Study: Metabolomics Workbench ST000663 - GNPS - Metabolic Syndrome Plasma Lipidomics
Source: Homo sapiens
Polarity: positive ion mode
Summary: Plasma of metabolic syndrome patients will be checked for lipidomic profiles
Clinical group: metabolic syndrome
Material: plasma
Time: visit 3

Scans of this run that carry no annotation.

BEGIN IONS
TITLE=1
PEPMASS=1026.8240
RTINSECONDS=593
88.1149 71
429.3702 876
430.3854 118
445.3677 177
446.3764 98
923.7089 98
1026.8335 999
END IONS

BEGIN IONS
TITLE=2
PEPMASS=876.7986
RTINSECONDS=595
102.1285 585
876.7938 999
END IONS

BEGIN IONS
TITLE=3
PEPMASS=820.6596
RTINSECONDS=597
519.4398 196
520.4413 436
521.4502 737
522.4583 999
523.4614 853
524.4764 48
545.4547 149
546.4580 409
547.4645 554
548.4736 449
549.4773 439
550.4903 44
551.4919 45
573.4861 143
574.4900 420
575.4943 551
576.5034 313
577.5077 351
601.5173 106
602.5217 372
603.5237 477
803.7007 267
END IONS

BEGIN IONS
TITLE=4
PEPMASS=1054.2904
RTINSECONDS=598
147.0654 10
184.0723 170
185.0749 28
186.0770 10
221.0893 29
281.0506 53
295.1038 12
299.0620 14
341.0234 15
355.0695 142
415.0364 26
427.3580 10
429.0907 80
445.3615 9
503.1089 82
577.1177 25
769.6544 25
796.6711 10
1037.2505 16
1037.2977 16
1050.5284 16
1054.2908 999
END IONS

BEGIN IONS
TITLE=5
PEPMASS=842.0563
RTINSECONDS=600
184.0761 78
287.2353 48
425.3346 88
551.5080 56
575.4038 69
587.5567 69
823.6589 164
823.6808 999
823.7020 274
826.6860 288
END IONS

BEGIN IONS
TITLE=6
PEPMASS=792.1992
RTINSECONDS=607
239.2366 70
467.4108 117
492.5123 270
492.5327 40
495.4422 999
497.9725 40
521.4639 82
523.4649 222
523.4842 122
551.4775 64
551.5110 346
774.7750 226
END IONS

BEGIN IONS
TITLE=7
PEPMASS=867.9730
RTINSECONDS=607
88.1131 999
89.1172 359
102.1261 78
116.1409 72
549.4810 95
550.4916 69
551.4792 95
552.4991 74
553.5187 48
554.5110 64
578.5397 109
579.5192 229
579.5453 82
580.4973 65
580.5398 44
580.5583 54
780.5819 57
850.7432 66
867.9665 100
END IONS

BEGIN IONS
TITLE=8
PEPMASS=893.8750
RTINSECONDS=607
88.1136 999
89.1156 283
116.1443 454
117.1477 122
576.5031 52
577.4980 52
577.5156 62
578.5190 145
579.5306 70
601.5178 42
604.5389 159
605.5455 189
606.5426 165
620.5341 145
804.7146 49
828.6342 93
828.6653 149
858.7026 192
876.6796 51
876.7374 89
876.7567 176
876.8121 96
END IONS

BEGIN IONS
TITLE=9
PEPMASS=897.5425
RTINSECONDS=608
261.2215 53
337.2740 53
339.2906 53
573.4861 54
575.5012 97
576.5065 77
597.4852 547
598.4880 398
599.5016 999
600.5060 856
601.5162 672
602.5204 542
623.5028 79
624.5037 65
625.5136 55
626.5190 45
862.7294 72
879.7398 256
880.7444 564
END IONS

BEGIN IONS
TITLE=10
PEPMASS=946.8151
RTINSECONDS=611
203.1794 56
269.2259 58
287.2353 54
339.2883 117
599.4988 114
601.5175 570
623.5006 71
625.5173 999
627.5338 45
647.4982 241
649.5176 117
673.5157 114
929.7534 295
END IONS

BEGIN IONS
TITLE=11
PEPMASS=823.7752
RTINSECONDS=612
521.4512 76
522.4593 227
523.4647 438
524.4691 765
525.4757 812
526.4796 475
547.4713 128
548.4723 490
549.4780 999
550.4822 942
551.4918 318
552.4991 230
553.5128 65
554.5133 60
575.5007 47
576.5048 302
577.5092 720
578.5117 617
579.5205 81
580.5208 101
605.5379 74
606.5379 68
END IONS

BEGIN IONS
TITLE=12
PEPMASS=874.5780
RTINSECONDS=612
573.4866 147
574.4904 351
575.4987 583
576.5044 999
577.5073 521
599.5009 169
600.5048 478
601.5110 362
602.5201 377
603.5219 223
856.7441 162
857.7460 267
END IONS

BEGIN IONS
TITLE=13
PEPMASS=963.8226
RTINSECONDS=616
59.0632 50
291.2313 29
599.5026 23
876.6832 47
877.7056 41
878.7290 415
903.7227 48
903.7399 71
905.7505 20
919.6370 34
919.6616 30
919.7194 36
928.8660 54
946.8025 34
963.8090 999
END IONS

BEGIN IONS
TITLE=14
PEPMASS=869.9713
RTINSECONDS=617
264.2657 228
525.4611 214
535.4596 270
535.4788 104
537.5141 162
554.5056 110
565.4918 56
572.5920 168
598.6047 171
782.5611 588
782.5863 999
866.8769 275
END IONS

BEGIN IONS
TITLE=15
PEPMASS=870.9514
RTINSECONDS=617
123.1176 84
233.1898 258
241.1914 95
261.2144 77
287.2405 164
313.2764 309
339.2780 82
523.4749 320
549.4802 738
551.5023 640
571.4691 469
573.4863 922
575.5040 999
577.5004 75
577.5236 211
597.4888 817
599.4984 525
601.5209 140
603.5358 485
783.5622 355
853.7200 641
853.7668 102
END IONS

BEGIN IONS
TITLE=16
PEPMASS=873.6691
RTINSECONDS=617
263.2363 42
573.4870 205
574.4904 298
575.5018 784
576.5052 999
577.5172 216
578.5206 319
599.5021 568
600.5062 852
601.5176 85
602.5201 142
838.7318 66
855.7418 67
856.7451 465
END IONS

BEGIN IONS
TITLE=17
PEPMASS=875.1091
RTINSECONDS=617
261.2219 42
263.2355 48
573.4868 104
574.4915 330
575.4985 654
576.5057 920
577.5091 999
578.5217 352
579.5250 380
599.5033 234
600.5062 778
601.5096 917
602.5221 134
603.5248 170
839.7384 109
857.7487 748
871.9666 63
END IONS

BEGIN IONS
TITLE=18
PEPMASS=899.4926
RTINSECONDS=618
575.5019 78
599.5021 706
600.5062 276
601.5176 999
602.5221 370
603.5333 150
604.5364 62
625.5175 74
881.7582 241
882.7625 202
END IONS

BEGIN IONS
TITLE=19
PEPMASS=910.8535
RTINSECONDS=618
262.2541 47
269.2272 48
287.2352 82
339.2859 50
563.5039 194
575.5056 42
577.5130 62
589.5173 999
591.5339 70
599.5070 89
601.5173 161
602.5161 57
611.5020 234
612.6055 79
613.5187 165
623.4979 187
625.5140 222
637.5189 128
651.5363 97
892.8445 292
893.7555 391
END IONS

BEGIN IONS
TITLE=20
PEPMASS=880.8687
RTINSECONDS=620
102.1288 999
END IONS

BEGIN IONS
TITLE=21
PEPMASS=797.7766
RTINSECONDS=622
495.4403 55
496.4441 99
523.4724 548
524.4760 999
551.5025 243
552.5061 500
580.5364 89
END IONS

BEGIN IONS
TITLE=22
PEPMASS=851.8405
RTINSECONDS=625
549.4833 82
550.4882 270
551.4926 502
552.4981 552
553.5060 404
554.5095 264
575.5010 105
576.5037 502
577.5075 999
578.5119 926
579.5220 313
580.5247 237
604.5306 42
605.5392 93
606.5427 84
834.7519 60
END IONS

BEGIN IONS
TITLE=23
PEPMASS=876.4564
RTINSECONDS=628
575.5019 463
576.5054 897
577.5153 537
578.5203 850
579.5243 125
601.5173 453
602.5212 999
603.5266 183
604.5352 69
858.7601 138
END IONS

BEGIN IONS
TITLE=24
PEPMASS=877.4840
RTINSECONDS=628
575.5001 222
576.5051 726
577.5098 999
578.5195 774
579.5240 765
580.5253 118
601.5165 185
602.5206 713
603.5250 968
604.5275 197
605.5424 58
859.7619 167
860.7663 46
END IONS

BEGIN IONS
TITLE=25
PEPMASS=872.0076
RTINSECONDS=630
184.0730 225
250.2519 155
252.2710 137
338.2789 154
572.5751 999
573.4787 212
573.5022 195
574.4926 788
574.5880 749
575.5103 168
576.5039 274
589.5179 181
598.4852 291
598.6016 131
600.5966 137
601.5170 435
784.5369 144
784.5771 836
784.6035 209
853.7457 245
854.7003 164
854.8306 239
END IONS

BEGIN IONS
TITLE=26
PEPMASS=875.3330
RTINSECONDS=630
573.4846 41
575.5003 912
576.5041 45
577.5153 866
578.5199 44
601.5157 999
602.5217 52
603.5312 79
857.7545 113
END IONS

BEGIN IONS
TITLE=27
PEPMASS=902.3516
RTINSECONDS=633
552.5020 54
577.5159 174
578.5195 369
599.4988 155
600.5023 341
601.5162 479
602.5197 999
603.5306 393
604.5353 789
605.5455 109
606.5508 168
627.5302 133
628.5366 334
866.7645 66
884.7750 414
END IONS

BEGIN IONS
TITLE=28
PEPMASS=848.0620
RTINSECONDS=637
548.4613 634
550.5065 391
551.4930 881
551.5175 531
574.4858 999
575.4993 650
576.5043 901
760.5912 574
787.5146 468
830.8492 480
END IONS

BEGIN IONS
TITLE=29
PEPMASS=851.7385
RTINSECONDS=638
550.4886 46
551.5019 333
552.5054 533
577.5174 574
578.5203 999
END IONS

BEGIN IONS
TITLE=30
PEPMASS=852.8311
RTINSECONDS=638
550.4907 46
551.4996 231
552.5059 497
553.5089 500
577.5159 278
578.5213 923
579.5251 999
END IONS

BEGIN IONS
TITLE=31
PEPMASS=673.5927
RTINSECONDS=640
161.1440 27
163.1496 53
181.1241 42
219.2014 62
243.2068 33
369.3522 441
385.3148 41
673.5829 999
END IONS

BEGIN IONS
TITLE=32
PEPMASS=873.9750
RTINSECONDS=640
184.0660 130
252.2704 179
573.4836 406
574.4857 274
574.5859 924
575.5000 783
576.4942 686
576.5165 872
576.6067 151
577.5139 492
578.5135 337
591.5249 399
599.4958 659
600.5003 999
600.6105 411
602.5079 217
744.6310 121
786.5891 714
856.7120 216
856.7452 713
856.8453 324
856.8749 216
END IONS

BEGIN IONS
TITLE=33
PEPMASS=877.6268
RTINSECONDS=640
575.5000 144
576.5033 154
577.5163 947
578.5197 999
579.5309 130
580.5338 142
603.5314 631
604.5353 758
860.7692 53
END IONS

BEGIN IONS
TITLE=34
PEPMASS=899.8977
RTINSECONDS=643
184.0719 96
577.5090 128
578.5134 43
599.4990 217
600.5041 361
600.5215 217
600.6068 87
601.5073 260
602.5197 999
602.6319 174
604.5303 130
626.5101 310
864.7542 104
881.7470 158
882.8076 53
END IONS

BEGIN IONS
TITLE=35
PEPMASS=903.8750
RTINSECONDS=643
601.5166 252
602.5215 474
603.5328 523
604.5364 999
605.5479 232
606.5515 425
630.5517 78
886.7880 142
END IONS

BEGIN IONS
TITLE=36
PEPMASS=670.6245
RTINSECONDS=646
135.1157 45
245.2101 49
258.2367 43
369.3492 195
370.3517 666
371.3556 999
372.3621 744
373.3615 237
373.3802 52
670.6317 481
END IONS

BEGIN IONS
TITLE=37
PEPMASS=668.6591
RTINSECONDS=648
369.3511 419
370.3549 999
371.3581 673
END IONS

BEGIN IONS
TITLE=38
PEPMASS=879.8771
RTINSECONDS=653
577.5182 492
578.5220 881
579.5339 484
580.5370 874
605.5498 486
606.5532 999
END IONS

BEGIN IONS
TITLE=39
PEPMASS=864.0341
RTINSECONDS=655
240.2407 46
563.5455 370
564.5051 155
564.5417 394
565.5062 88
566.5135 133
577.5164 116
578.5161 143
589.5228 54
589.5546 189
589.5776 81
590.5133 122
590.5555 999
604.5269 256
605.5444 82
606.5392 128
846.7784 259
846.8211 65
END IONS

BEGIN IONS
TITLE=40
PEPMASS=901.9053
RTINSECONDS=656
252.2545 44
578.5175 50
580.5306 67
599.5021 51
600.4839 51
601.5190 420
602.5165 999
602.6060 219
603.5221 126
603.5425 69
604.5314 618
604.5612 180
628.5562 245
884.7733 187
END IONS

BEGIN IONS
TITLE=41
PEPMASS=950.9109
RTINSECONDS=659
88.1142 56
102.1284 323
565.5192 15
601.5267 16
605.5452 19
879.7212 50
879.7600 20
915.7368 14
933.7513 34
933.8506 19
950.9061 999
END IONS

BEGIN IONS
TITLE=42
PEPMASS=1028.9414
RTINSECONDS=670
88.1127 155
369.3519 37
998.7772 61
1011.7673 62
1016.8577 46
1028.9471 999
END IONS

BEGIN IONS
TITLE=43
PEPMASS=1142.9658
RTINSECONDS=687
429.3730 999
445.3651 263
1125.9589 62
1142.9668 107
END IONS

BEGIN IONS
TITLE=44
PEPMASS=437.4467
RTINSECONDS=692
62.9915 124
88.1113 171
98.9761 207
167.0370 67
256.9594 999
274.9775 258
355.2635 196
377.2428 303
392.2826 309
END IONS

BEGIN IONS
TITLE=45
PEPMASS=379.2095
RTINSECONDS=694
98.9752 52
136.0380 183
149.0212 128
172.9414 69
214.9470 154
214.9565 999
232.9606 100
256.9680 420
258.9230 253
276.9516 109
276.9802 262
277.9622 87
300.8863 364
300.9279 455
END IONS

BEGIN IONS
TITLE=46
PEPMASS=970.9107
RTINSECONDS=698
369.3531 61
599.5002 48
601.5157 170
671.5685 47
671.6326 846
673.6479 999
697.6455 88
845.5485 45
875.5852 43
905.6476 45
953.8851 365
END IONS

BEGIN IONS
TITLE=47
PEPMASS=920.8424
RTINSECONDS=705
257.2325 83
367.3355 61
369.3534 345
535.4683 43
551.4953 93
575.4855 51
577.5204 92
619.6078 74
621.6118 235
623.5707 899
647.5515 40
647.5778 167
647.6327 863
649.6016 43
903.7220 51
903.8641 52
920.8505 999
END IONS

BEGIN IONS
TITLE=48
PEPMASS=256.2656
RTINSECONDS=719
59.0510 90
77.0409 46
89.0615 123
105.0345 442
113.9510 569
119.0875 54
131.9600 209
133.0852 138
154.9774 958
163.0753 999
172.9871 140
173.9858 51
174.0078 51
177.1132 48
195.9537 386
196.0063 95
221.1183 50
239.1278 358
239.1496 832
256.2639 674
END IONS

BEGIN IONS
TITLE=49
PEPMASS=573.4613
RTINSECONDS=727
59.0633 221
88.1140 108
182.1895 39
253.9898 92
453.1771 122
453.1951 122
513.1948 65
573.4543 999
END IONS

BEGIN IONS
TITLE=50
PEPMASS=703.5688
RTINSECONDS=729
184.0727 61
195.0966 13
247.1318 29
317.2078 30
335.2188 54
355.0667 18
356.0700 24
372.1009 13
446.1195 12
563.4474 29
603.4713 16
614.4651 35
615.4716 198
632.4706 37
685.5514 133
686.5548 19
686.5860 9
703.5624 999
END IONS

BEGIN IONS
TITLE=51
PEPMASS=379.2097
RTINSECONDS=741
98.9766 67
149.0235 273
214.9553 999
232.9667 153
256.9650 54
257.0028 215
258.9377 180
258.9643 611
275.0132 278
276.9736 186
300.8837 233
318.9571 160
318.9967 160
END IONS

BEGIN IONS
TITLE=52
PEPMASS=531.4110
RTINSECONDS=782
71.0870 12
88.1147 13
105.0009 100
169.1934 12
253.0638 19
273.1874 23
345.2072 74
345.2197 17
351.1262 26
357.0798 66
401.0833 28
449.3540 30
452.9603 30
471.1935 35
496.4441 10
531.4034 999
END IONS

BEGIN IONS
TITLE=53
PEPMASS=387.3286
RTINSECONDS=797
88.1141 177
107.9680 49
121.1049 52
180.9798 63
196.9617 173
233.2282 54
238.0958 54
239.0111 145
266.9901 365
283.0115 79
283.0934 119
304.9553 62
304.9836 103
309.0007 62
326.8897 64
326.9286 213
327.0043 96
327.0761 999
327.2254 213
328.0768 64
370.1350 68
370.2037 68
END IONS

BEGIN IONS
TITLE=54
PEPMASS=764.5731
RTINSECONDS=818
102.1281 120
579.5342 213
764.5698 999
END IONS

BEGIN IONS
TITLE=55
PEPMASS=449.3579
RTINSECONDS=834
59.0628 999
END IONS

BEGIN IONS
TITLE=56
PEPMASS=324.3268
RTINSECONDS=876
86.0983 24
88.1136 44
98.9760 25
102.1276 40
116.9684 160
134.9776 27
195.0360 350
220.0619 16
237.0825 391
247.2428 24
263.9865 51
289.1931 29
307.2072 17
307.2610 58
324.3263 999
END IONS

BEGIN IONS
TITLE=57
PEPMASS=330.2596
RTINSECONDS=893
91.0553 792
149.0233 999
205.0859 344
239.0719 49
277.2158 63
295.2258 81
313.1440 640
END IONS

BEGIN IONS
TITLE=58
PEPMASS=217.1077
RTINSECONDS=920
56.9675 16
98.9762 344
111.0441 32
115.9639 33
116.9868 19
129.0692 14
133.9740 51
135.0168 19
155.0702 67
156.9803 43
157.0178 90
157.9746 25
158.0126 179
173.0794 102
175.0272 19
175.9848 96
176.0217 16
180.9793 15
199.0987 20
200.0970 18
217.1045 999
END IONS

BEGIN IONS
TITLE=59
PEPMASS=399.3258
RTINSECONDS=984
173.0987 51
199.0740 41
234.9012 38
256.9658 127
269.1931 21
274.9723 45
296.2932 34
299.1634 52
338.9676 496
339.0465 24
339.1543 40
356.9870 47
381.3135 203
399.3221 999
END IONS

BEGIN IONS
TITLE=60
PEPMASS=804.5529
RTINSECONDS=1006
413.2660 893
414.2689 836
621.4794 68
745.4801 56
804.5486 999
END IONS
